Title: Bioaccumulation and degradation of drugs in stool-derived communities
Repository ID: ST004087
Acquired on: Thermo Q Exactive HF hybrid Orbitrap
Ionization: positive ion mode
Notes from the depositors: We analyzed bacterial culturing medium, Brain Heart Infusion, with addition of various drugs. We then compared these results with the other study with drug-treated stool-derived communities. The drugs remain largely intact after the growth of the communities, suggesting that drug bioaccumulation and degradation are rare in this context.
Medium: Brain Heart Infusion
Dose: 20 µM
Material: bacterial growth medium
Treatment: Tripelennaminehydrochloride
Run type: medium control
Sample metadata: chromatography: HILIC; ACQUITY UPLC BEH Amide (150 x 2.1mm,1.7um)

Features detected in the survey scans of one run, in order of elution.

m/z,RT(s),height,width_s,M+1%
190.071,26,4.0e5,2,-
195.157,26,3.7e5,12,-
231.112,26,4.1e6,2,-
326.920,26,3.2e6,2,-
386.080,26,3.0e6,3,26
285.893,26,2.3e6,2,-
193.134,26,2.1e6,2,-
433.819,26,1.8e6,2,-
179.118,26,1.6e6,2,-
453.307,26,1.5e6,2,-
196.133,26,1.5e6,2,-
405.824,26,1.4e6,2,-
287.196,26,1.3e6,3,-
178.086,26,1.3e6,3,-
261.160,26,1.3e6,2,-
311.069,26,1.3e6,2,-
120.081,26,1.3e6,15,-
246.863,26,1.2e6,2,-
354.239,26,1.1e6,2,-
182.118,26,1.1e6,4,-
183.149,26,1.0e6,2,-
104.071,26,9.5e5,9,-
303.904,26,9.3e5,2,-
191.118,26,8.9e5,2,-
148.060,26,8.4e5,5,-
192.102,26,8.0e5,10,-
237.123,26,7.9e5,2,-
212.142,26,7.9e5,2,-
120.066,26,7.6e5,13,-
89.060,26,6.9e5,13,-
200.128,26,6.6e5,1,-
170.081,26,6.3e5,8,-
190.086,26,6.1e5,3,-
340.166,26,5.8e5,2,-
181.993,26,5.6e5,6,-
161.071,26,5.4e5,3,-
218.154,26,5.3e5,13,-
253.191,26,5.1e5,2,-
318.792,26,4.9e5,3,-
364.798,26,4.3e5,2,-
217.097,26,4.3e5,4,-
210.112,26,2.2e6,6,-
532.010,26,1.1e6,1,-
65.006,26,8.9e5,3,-
169.061,26,7.4e5,2,-
427.106,26,7.3e5,3,-
61.281,26,6.9e5,2,-
177.102,26,5.5e5,5,-
124.039,26,5.1e5,3,-
61.282,26,5.1e5,2,-
115.087,26,3.8e5,9,-
284.139,27,4.6e6,3,-
329.025,27,4.5e6,3,14
183.113,27,3.5e6,7,-
158.081,27,1.5e6,9,-
107.053,27,1.1e6,6,-
88.076,27,9.6e5,5,-
186.112,27,8.8e5,4,-
311.196,27,7.2e5,2,-
160.076,27,6.2e5,3,-
127.087,27,6.2e5,3,-
306.121,27,5.3e5,3,-
515.982,27,4.2e5,2,-
174.076,27,3.9e5,2,-
225.160,27,3.3e5,4,-
370.052,27,2.1e6,3,15
124.076,27,1.7e6,3,-
151.087,27,1.7e6,7,-
133.076,27,1.6e6,2,-
108.081,27,1.4e6,2,-
300.171,27,8.6e5,2,-
192.113,27,7.3e5,7,-
268.051,27,5.8e5,2,-
126.055,27,5.4e5,8,-
215.139,27,4.0e5,7,-
680.480,27,3.6e5,6,-
122.097,28,4.4e6,4,9
220.144,28,2.5e6,7,12
188.093,28,2.4e6,3,-
188.074,28,1.3e6,7,-
379.106,28,1.0e6,4,-
286.155,28,7.1e5,3,-
427.062,28,6.6e5,2,-
326.047,28,4.4e5,2,-
113.108,28,3.5e5,7,-
162.066,28,4.3e6,6,-
281.022,28,2.9e6,5,14
128.071,28,2.4e6,8,-
385.926,28,2.2e6,4,15
120.045,28,1.7e6,3,-
233.103,28,1.4e6,7,-
61.040,28,1.3e6,7,-
130.086,28,1.1e6,12,-
140.107,28,9.7e5,2,-
318.887,28,6.0e5,3,-
410.171,28,4.2e5,3,-
242.129,28,3.9e5,2,-
240.123,28,3.8e5,6,-
100.112,28,3.8e5,7,-
75.100,28,3.6e5,7,-
